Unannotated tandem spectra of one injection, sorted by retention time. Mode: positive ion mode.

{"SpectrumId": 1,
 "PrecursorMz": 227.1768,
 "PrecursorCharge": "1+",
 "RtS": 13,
 "mz_array": [100.112, 209.164, 227.175],
 "intensity_array": [62, 41, 100]}

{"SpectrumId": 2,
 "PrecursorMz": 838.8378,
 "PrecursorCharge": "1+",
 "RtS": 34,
 "mz_array": [90.976, 158.964, 226.951, 294.938, 362.925],
 "intensity_array": [4, 10, 100, 4, 12]}

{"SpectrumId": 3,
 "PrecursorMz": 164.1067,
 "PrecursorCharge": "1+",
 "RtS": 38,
 "mz_array": [140.062, 164.107],
 "intensity_array": [1, 100]}

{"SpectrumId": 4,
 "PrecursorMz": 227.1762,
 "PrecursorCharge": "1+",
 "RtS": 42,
 "mz_array": [100.112, 209.165, 227.175],
 "intensity_array": [63, 44, 100]}

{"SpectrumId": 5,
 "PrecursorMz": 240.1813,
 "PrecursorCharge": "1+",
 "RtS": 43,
 "mz_array": [52.906, 75.060, 89.059, 194.080, 195.122, 208.132, 222.075, 222.112, 222.147, 223.816],
 "intensity_array": [48, 47, 84, 49, 87, 72, 99, 100, 51, 57]}

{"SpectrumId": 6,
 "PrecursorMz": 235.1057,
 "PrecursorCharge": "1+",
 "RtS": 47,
 "mz_array": [111.053, 113.963, 131.974, 151.039, 151.077, 172.978, 189.091, 207.052, 211.930, 217.158, 235.106],
 "intensity_array": [17, 9, 13, 47, 2, 2, 1, 2, 3, 2, 100]}

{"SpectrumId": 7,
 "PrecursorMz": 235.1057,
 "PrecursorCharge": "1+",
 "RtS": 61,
 "mz_array": [111.053, 113.963, 131.974, 151.038, 163.027, 181.038, 207.053, 217.014, 217.123, 217.159, 235.106],
 "intensity_array": [15, 2, 4, 43, 2, 2, 9, 1, 1, 1, 100]}

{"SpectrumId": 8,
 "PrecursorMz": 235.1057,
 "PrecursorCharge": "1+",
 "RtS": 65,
 "mz_array": [111.053, 131.974, 151.039, 217.011, 217.097, 217.122, 235.106],
 "intensity_array": [17, 3, 44, 2, 2, 2, 100]}

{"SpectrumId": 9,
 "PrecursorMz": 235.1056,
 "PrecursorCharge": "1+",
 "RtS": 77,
 "mz_array": [111.053, 131.974, 151.039, 217.013, 217.098, 217.122, 235.106],
 "intensity_array": [14, 2, 44, 3, 2, 1, 100]}

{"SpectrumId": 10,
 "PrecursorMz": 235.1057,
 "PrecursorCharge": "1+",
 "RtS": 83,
 "mz_array": [111.053, 131.974, 151.039, 207.029, 207.065, 217.014, 217.158, 235.106],
 "intensity_array": [15, 2, 40, 1, 1, 4, 1, 100]}

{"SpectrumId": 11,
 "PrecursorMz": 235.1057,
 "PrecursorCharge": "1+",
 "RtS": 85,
 "mz_array": [111.053, 131.975, 151.039, 217.014, 217.097, 235.106],
 "intensity_array": [15, 1, 44, 4, 2, 100]}

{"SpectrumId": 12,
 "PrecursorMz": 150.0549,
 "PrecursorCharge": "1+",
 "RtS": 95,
 "mz_array": [116.966, 119.085, 132.044, 139.982, 150.055],
 "intensity_array": [6, 5, 100, 5, 57]}

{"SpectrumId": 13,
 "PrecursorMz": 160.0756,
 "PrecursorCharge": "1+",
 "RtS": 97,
 "mz_array": [142.086, 149.984, 160.075],
 "intensity_array": [1, 1, 100]}

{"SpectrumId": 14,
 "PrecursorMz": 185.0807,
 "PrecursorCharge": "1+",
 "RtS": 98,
 "mz_array": [93.070, 97.065, 111.044, 111.080, 121.065, 123.080, 125.023, 125.059, 127.039, 139.039, 139.075, 149.060, 157.102, 161.971, 167.034, 167.070, 168.138, 185.081],
 "intensity_array": [12, 14, 16, 11, 17, 18, 18, 31, 11, 24, 74, 26, 12, 14, 19, 68, 12, 100]}

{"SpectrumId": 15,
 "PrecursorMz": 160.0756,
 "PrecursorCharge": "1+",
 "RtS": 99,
 "mz_array": [149.984, 160.075],
 "intensity_array": [1, 100]}

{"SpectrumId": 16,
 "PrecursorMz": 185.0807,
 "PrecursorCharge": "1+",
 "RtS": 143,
 "mz_array": [95.049, 97.064, 111.044, 111.080, 115.038, 121.064, 125.059, 127.039, 129.055, 139.075, 139.122, 141.054, 149.059, 157.064, 167.070, 168.024, 170.003, 185.084],
 "intensity_array": [11, 15, 11, 5, 8, 5, 100, 7, 9, 52, 5, 7, 7, 7, 57, 6, 7, 90]}

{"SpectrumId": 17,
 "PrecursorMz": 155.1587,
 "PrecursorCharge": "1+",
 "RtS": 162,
 "mz_array": [91.054, 92.060, 121.098, 155.159],
 "intensity_array": [16, 28, 75, 100]}

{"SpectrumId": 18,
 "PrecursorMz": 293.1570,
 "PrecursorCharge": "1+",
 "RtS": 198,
 "mz_array": [105.033, 171.121, 172.124, 275.147, 293.157],
 "intensity_array": [3, 83, 4, 5, 100]}

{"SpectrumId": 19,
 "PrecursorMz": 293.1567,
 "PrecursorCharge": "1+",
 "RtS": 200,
 "mz_array": [105.033, 171.120, 172.124, 275.147, 293.157],
 "intensity_array": [3, 83, 4, 5, 100]}

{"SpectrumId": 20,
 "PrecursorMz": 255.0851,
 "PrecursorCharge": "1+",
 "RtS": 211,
 "mz_array": [195.063, 255.084],
 "intensity_array": [100, 32]}

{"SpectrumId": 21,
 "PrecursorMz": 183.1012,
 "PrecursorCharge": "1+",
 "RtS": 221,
 "mz_array": [95.049, 95.085, 99.044, 109.064, 109.101, 113.059, 119.085, 123.044, 123.080, 137.059, 137.096, 141.091, 147.080, 155.070, 155.106, 165.055, 165.091, 183.103],
 "intensity_array": [1, 3, 18, 2, 1, 2, 3, 2, 13, 2, 11, 27, 3, 1, 11, 3, 28, 100]}

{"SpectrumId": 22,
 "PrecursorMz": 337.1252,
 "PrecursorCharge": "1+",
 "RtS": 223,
 "mz_array": [231.102, 247.132, 249.112, 273.113, 275.126, 277.105, 291.121, 293.101, 293.137, 301.108, 301.145, 305.101, 319.079, 319.116, 319.157, 319.205, 337.125],
 "intensity_array": [1, 1, 1, 1, 1, 1, 1, 1, 2, 1, 1, 1, 1, 4, 1, 1, 100]}

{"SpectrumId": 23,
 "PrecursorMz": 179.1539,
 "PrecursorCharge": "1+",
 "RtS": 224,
 "mz_array": [105.069, 119.085, 123.091, 133.064, 133.101, 137.059, 137.096, 151.075, 151.111, 161.059, 161.096, 179.154],
 "intensity_array": [1, 2, 1, 1, 1, 1, 1, 1, 1, 1, 2, 100]}

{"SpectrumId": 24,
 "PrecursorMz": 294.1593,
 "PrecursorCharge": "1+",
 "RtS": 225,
 "mz_array": [240.149, 294.159],
 "intensity_array": [1, 100]}

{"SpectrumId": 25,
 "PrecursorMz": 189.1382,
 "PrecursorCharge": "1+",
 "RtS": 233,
 "mz_array": [143.085, 147.080, 161.060, 161.096, 171.044, 189.138],
 "intensity_array": [1, 1, 1, 2, 1, 100]}

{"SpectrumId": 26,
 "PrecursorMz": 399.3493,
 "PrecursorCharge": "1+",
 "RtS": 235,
 "mz_array": [182.190],
 "intensity_array": [100]}

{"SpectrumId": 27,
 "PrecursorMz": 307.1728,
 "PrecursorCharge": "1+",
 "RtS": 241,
 "mz_array": [185.136, 186.140, 307.173],
 "intensity_array": [100, 7, 84]}

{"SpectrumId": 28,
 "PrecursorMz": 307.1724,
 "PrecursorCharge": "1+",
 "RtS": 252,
 "mz_array": [185.136, 186.140, 307.173],
 "intensity_array": [100, 7, 84]}

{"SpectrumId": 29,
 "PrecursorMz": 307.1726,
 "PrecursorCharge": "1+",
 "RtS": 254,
 "mz_array": [185.136, 307.174],
 "intensity_array": [100, 89]}

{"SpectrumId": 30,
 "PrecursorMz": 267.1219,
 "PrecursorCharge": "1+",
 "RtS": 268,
 "mz_array": [151.075, 165.091, 179.106, 189.091, 193.086, 203.106, 207.064, 207.100, 207.137, 209.116, 221.117, 231.102, 231.137, 235.059, 235.095, 249.111, 249.147, 267.119],
 "intensity_array": [2, 1, 2, 2, 1, 3, 2, 4, 2, 2, 5, 2, 3, 1, 3, 7, 4, 100]}

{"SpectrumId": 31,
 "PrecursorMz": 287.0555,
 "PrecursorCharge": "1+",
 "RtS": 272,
 "mz_array": [246.029, 264.040, 282.050, 287.055],
 "intensity_array": [3, 100, 31, 7]}

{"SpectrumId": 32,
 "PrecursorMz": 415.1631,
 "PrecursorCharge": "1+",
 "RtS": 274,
 "mz_array": [89.059, 100.110, 133.085, 164.082, 167.030, 187.093, 201.107, 206.079, 217.103, 223.093, 245.046, 245.067, 245.134, 261.039, 263.080, 303.261, 311.108, 383.085],
 "intensity_array": [18, 12, 27, 22, 12, 35, 19, 27, 39, 12, 15, 48, 18, 23, 100, 13, 12, 13]}

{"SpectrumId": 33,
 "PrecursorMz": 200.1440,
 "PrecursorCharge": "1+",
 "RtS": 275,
 "mz_array": [199.051, 200.061, 200.106, 200.143, 200.199],
 "intensity_array": [1, 34, 11, 100, 2]}

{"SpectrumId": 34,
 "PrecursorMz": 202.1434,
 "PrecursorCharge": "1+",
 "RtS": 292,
 "mz_array": [114.956, 132.966, 142.158, 146.059, 146.096, 150.977, 159.080, 160.076, 174.090, 178.073, 178.959, 184.076],
 "intensity_array": [44, 86, 86, 32, 32, 71, 36, 80, 100, 92, 72, 55]}

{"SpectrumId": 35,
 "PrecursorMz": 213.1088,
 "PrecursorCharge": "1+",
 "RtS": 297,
 "mz_array": [97.065, 125.060, 135.080, 139.075, 149.132, 153.054, 153.090, 157.100, 167.106, 171.081, 181.085, 185.060, 185.095, 195.101, 213.109],
 "intensity_array": [1, 1, 1, 1, 1, 1, 1, 1, 1, 1, 1, 1, 1, 2, 100]}

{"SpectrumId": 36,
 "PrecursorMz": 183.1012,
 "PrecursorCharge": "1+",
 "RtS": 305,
 "mz_array": [95.085, 99.044, 109.064, 123.044, 123.080, 127.075, 137.059, 137.096, 141.054, 141.090, 151.075, 155.048, 155.085, 155.107, 155.975, 165.091, 177.956, 183.102],
 "intensity_array": [5, 6, 4, 3, 15, 3, 9, 11, 3, 4, 12, 3, 11, 5, 5, 20, 5, 100]}

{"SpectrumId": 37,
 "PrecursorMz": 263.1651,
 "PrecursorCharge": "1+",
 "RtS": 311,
 "mz_array": [147.080, 161.132, 193.086, 203.143, 205.122, 217.158, 221.153, 245.121, 245.153, 263.164],
 "intensity_array": [4, 4, 2, 5, 2, 24, 6, 2, 42, 100]}

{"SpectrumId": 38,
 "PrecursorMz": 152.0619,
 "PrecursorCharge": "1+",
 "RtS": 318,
 "mz_array": [103.054, 127.054, 145.065, 146.068, 150.046, 152.062],
 "intensity_array": [1, 1, 2, 1, 1, 100]}

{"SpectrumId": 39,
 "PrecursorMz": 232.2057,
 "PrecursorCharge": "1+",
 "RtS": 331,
 "mz_array": [212.025, 220.030, 232.205],
 "intensity_array": [1, 1, 100]}

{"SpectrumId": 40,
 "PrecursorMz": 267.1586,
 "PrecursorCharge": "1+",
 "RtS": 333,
 "mz_array": [99.044, 107.085, 113.059, 151.112, 173.096, 179.107, 189.127, 203.142, 207.101, 207.137, 221.117, 221.153, 231.137, 235.095, 239.071, 249.112, 249.148, 267.160],
 "intensity_array": [100, 7, 12, 9, 6, 8, 15, 11, 11, 20, 7, 8, 24, 7, 6, 10, 42, 80]}

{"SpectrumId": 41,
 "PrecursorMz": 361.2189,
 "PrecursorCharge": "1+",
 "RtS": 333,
 "mz_array": [99.044, 135.044, 137.059, 163.075, 207.064, 241.121, 301.107, 301.142, 317.135, 317.172, 325.144, 325.329, 329.100, 333.132, 343.116, 343.152, 343.191, 361.221],
 "intensity_array": [2, 1, 1, 1, 1, 2, 2, 2, 1, 2, 1, 2, 1, 1, 1, 3, 1, 100]}

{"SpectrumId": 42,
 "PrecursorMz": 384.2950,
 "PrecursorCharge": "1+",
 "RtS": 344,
 "mz_array": [99.044, 114.066, 121.065, 152.022, 223.059, 231.967, 251.089, 262.816, 278.151, 290.098, 295.736, 318.340, 321.167, 349.336, 349.956, 356.145, 365.050, 366.167],
 "intensity_array": [39, 35, 52, 35, 34, 35, 38, 33, 36, 37, 31, 32, 100, 31, 35, 36, 35, 67]}

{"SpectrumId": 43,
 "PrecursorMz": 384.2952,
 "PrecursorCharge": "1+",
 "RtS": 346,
 "mz_array": [68.011, 101.059, 113.899, 123.080, 151.075, 161.070, 195.091, 214.041, 218.782, 237.109, 255.894, 265.140, 278.118, 285.146, 321.166, 324.084, 360.810, 366.203],
 "intensity_array": [36, 39, 37, 38, 45, 38, 100, 37, 38, 64, 36, 38, 43, 42, 89, 40, 37, 81]}

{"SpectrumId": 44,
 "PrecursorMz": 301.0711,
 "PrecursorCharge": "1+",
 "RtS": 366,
 "mz_array": [258.029, 260.044, 264.040, 278.056, 282.050, 296.066, 301.069],
 "intensity_array": [4, 4, 49, 100, 13, 6, 5]}

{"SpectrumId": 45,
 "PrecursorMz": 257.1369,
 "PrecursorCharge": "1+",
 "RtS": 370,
 "mz_array": [211.111, 212.201, 215.107, 229.085, 229.121, 239.106, 257.136],
 "intensity_array": [1, 1, 1, 1, 1, 1, 100]}

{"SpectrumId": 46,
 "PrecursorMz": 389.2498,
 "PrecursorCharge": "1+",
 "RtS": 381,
 "mz_array": [123.079, 137.059, 151.073, 161.096, 167.069, 169.085, 207.099, 221.080, 229.140, 267.140, 311.093, 343.190, 345.168, 357.128, 371.147, 371.182, 387.150, 389.248],
 "intensity_array": [1, 1, 1, 1, 1, 1, 1, 3, 1, 1, 1, 1, 1, 1, 1, 1, 1, 100]}

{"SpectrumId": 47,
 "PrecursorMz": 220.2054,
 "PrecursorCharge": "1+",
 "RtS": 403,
 "mz_array": [184.205, 196.031, 220.205],
 "intensity_array": [1, 1, 100]}

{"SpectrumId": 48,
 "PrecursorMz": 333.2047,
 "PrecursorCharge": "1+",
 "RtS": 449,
 "mz_array": [145.101, 159.116, 173.132, 199.148, 201.163, 203.106, 217.122, 219.137, 231.137, 241.194, 243.210, 259.205, 269.189, 277.143, 287.200, 297.185, 315.194, 333.203],
 "intensity_array": [3, 9, 16, 4, 4, 8, 3, 3, 4, 11, 14, 10, 14, 4, 21, 3, 24, 100]}

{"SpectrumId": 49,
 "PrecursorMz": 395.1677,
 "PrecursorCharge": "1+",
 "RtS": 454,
 "mz_array": [95.084, 209.077, 223.094, 225.109, 237.108, 239.089, 251.124, 291.154, 331.188, 335.181, 359.177, 363.087, 363.175, 377.135, 377.185, 384.001, 384.998, 395.163],
 "intensity_array": [6, 7, 10, 5, 5, 5, 5, 5, 8, 8, 6, 6, 5, 5, 6, 16, 6, 100]}

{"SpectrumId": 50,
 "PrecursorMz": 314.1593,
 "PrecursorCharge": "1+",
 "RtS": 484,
 "mz_array": [85.916, 138.925, 180.114, 270.157, 272.132, 272.170, 286.149, 290.014, 290.794, 296.135, 296.168, 296.239],
 "intensity_array": [31, 33, 52, 100, 44, 74, 35, 49, 34, 41, 97, 35]}

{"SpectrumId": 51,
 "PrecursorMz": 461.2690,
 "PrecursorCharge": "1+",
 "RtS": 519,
 "mz_array": [376.167, 377.175, 378.178, 461.269],
 "intensity_array": [18, 100, 17, 71]}

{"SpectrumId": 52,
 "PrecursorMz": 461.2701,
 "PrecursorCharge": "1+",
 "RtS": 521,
 "mz_array": [189.093, 277.143, 318.104, 332.118, 346.135, 376.168, 377.175],
 "intensity_array": [3, 3, 4, 3, 7, 18, 100]}

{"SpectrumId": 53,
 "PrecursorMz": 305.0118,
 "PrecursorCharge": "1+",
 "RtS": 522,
 "mz_array": [195.959, 209.975, 225.969, 227.986, 232.992, 237.969, 245.152, 259.205, 263.986, 281.996, 287.164, 287.201, 305.013],
 "intensity_array": [3, 61, 3, 18, 6, 3, 4, 4, 3, 100, 5, 10, 7]}

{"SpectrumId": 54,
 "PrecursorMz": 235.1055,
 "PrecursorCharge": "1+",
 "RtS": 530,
 "mz_array": [111.053, 151.039, 152.042, 235.106],
 "intensity_array": [23, 56, 3, 100]}

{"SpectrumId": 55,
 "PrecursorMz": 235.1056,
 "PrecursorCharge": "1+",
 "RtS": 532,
 "mz_array": [111.053, 151.039, 235.106],
 "intensity_array": [16, 45, 100]}

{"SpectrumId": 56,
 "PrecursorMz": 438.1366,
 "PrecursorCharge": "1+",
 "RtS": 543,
 "mz_array": [68.026, 119.850, 127.075, 143.167, 212.115, 270.276, 275.124, 295.114, 302.104, 302.246, 354.069, 368.325, 387.268, 397.110, 410.115, 415.121, 433.133, 438.142],
 "intensity_array": [4, 3, 4, 4, 6, 8, 4, 4, 4, 9, 3, 6, 5, 11, 52, 81, 100, 23]}

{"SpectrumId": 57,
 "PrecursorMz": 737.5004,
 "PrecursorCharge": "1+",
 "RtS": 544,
 "mz_array": [737.500],
 "intensity_array": [100]}

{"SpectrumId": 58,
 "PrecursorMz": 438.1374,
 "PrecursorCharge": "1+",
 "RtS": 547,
 "mz_array": [95.085, 219.057, 220.069, 232.073, 233.076, 251.124, 270.277, 275.120, 302.246, 313.027, 354.072, 392.105, 397.110, 410.116, 415.121, 431.995, 433.132, 438.132],
 "intensity_array": [5, 10, 5, 5, 7, 8, 5, 7, 4, 6, 9, 16, 8, 100, 53, 6, 69, 21]}

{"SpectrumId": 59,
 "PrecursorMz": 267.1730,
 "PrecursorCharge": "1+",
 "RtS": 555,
 "mz_array": [95.085, 98.984, 109.101, 116.994, 151.111, 155.046, 211.110, 225.127, 249.184, 267.173],
 "intensity_array": [4, 100, 4, 11, 6, 16, 3, 5, 10, 19]}

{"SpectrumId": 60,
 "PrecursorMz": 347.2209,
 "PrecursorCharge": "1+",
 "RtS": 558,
 "mz_array": [107.085, 125.096, 149.096, 193.122, 207.101, 217.122, 221.117, 231.137, 259.169, 265.108, 271.169, 285.184, 286.188, 287.200, 301.216, 311.200, 329.211, 347.218],
 "intensity_array": [9, 10, 8, 21, 7, 9, 26, 14, 23, 33, 44, 7, 8, 52, 9, 28, 71, 100]}

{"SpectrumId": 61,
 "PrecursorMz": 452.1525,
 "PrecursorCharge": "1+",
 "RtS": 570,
 "mz_array": [60.988, 71.931, 90.068, 299.914, 331.066, 354.976, 357.245, 398.752, 424.131, 429.135, 447.150],
 "intensity_array": [13, 16, 15, 20, 15, 17, 28, 17, 35, 72, 100]}

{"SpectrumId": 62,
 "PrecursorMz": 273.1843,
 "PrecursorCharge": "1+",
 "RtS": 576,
 "mz_array": [255.174, 273.184],
 "intensity_array": [22, 100]}

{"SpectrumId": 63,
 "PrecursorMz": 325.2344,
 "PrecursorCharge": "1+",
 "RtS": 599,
 "mz_array": [81.070, 95.085, 105.034, 107.086, 109.101, 121.101, 135.117, 159.117, 265.159, 275.200, 283.169, 293.205, 297.187, 297.224, 306.012, 307.203, 307.265, 325.237],
 "intensity_array": [2, 3, 1, 1, 3, 3, 1, 1, 1, 1, 1, 3, 1, 1, 1, 3, 1, 100]}

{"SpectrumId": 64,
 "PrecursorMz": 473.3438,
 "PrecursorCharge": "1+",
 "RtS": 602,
 "mz_array": [472.325, 473.287, 473.344],
 "intensity_array": [1, 11, 100]}

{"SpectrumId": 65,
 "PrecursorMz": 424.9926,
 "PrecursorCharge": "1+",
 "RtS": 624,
 "mz_array": [81.070, 95.085, 97.101, 109.101, 133.101, 135.117, 147.079, 165.089, 223.939, 229.122, 301.142, 313.104, 315.117, 317.929, 324.744, 351.234, 407.292, 424.992],
 "intensity_array": [3, 3, 2, 4, 2, 2, 2, 4, 2, 2, 3, 6, 2, 2, 2, 2, 3, 100]}

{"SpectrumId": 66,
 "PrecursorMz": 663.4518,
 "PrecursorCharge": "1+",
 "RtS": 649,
 "mz_array": [74.956, 79.936, 88.903, 102.136, 108.095, 163.049, 176.114, 194.170, 397.001, 418.723, 449.852, 658.463, 663.443],
 "intensity_array": [5, 7, 5, 6, 6, 6, 6, 6, 6, 7, 6, 7, 100]}

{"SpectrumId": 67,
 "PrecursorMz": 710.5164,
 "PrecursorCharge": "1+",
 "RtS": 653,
 "mz_array": [71.085, 95.085, 167.067, 181.811, 272.058, 282.969, 388.721, 440.204, 475.574, 495.263, 496.268, 497.271, 551.321, 552.330, 553.334, 608.394, 609.396, 665.450],
 "intensity_array": [3, 3, 3, 3, 3, 3, 4, 5, 3, 17, 64, 77, 11, 63, 100, 14, 41, 10]}

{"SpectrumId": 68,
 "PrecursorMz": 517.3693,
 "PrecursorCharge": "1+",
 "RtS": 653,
 "mz_array": [516.395, 517.370],
 "intensity_array": [17, 100]}

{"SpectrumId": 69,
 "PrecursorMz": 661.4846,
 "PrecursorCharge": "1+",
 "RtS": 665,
 "mz_array": [69.045, 95.085, 123.116, 188.230, 635.519, 661.492],
 "intensity_array": [4, 4, 3, 3, 3, 100]}

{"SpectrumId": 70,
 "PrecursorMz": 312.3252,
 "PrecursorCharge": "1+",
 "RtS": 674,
 "mz_array": [256.262, 312.326],
 "intensity_array": [2, 100]}

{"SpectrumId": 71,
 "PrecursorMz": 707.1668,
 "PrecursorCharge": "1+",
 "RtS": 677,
 "mz_array": [89.059, 236.110, 281.215, 348.243, 375.209, 400.825, 523.882, 625.086, 626.405, 634.718, 707.170],
 "intensity_array": [19, 17, 24, 17, 16, 19, 18, 17, 17, 17, 100]}

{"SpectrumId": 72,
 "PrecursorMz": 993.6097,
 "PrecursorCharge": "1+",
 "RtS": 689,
 "mz_array": [84.019, 201.112, 313.236, 401.218, 481.277, 482.278, 535.321, 536.328, 681.379, 682.378, 735.426, 905.493, 993.609],
 "intensity_array": [2, 3, 9, 2, 20, 6, 16, 4, 9, 4, 5, 2, 100]}

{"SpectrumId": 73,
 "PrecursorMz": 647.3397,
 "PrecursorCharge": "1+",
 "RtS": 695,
 "mz_array": [103.126, 161.132, 182.846, 217.952, 438.006, 443.978, 489.346, 527.389, 552.773, 588.470, 638.087, 647.332],
 "intensity_array": [2, 2, 2, 2, 2, 2, 2, 3, 2, 2, 2, 100]}

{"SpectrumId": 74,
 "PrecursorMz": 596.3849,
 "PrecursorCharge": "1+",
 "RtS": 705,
 "mz_array": [64.957, 149.856, 169.102, 246.840, 258.120, 258.147, 283.261, 312.327, 313.275, 342.275, 356.419, 383.140, 411.811, 439.202, 495.265, 551.320],
 "intensity_array": [4, 5, 6, 5, 5, 6, 5, 9, 16, 5, 5, 19, 5, 100, 31, 9]}

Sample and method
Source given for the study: environmental samples
Instrument: LTQ Orbitrap Elite
Study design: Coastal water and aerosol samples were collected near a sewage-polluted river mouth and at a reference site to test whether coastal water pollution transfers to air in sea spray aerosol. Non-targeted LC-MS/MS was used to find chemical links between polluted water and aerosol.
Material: sea spray aerosol on filter
Project: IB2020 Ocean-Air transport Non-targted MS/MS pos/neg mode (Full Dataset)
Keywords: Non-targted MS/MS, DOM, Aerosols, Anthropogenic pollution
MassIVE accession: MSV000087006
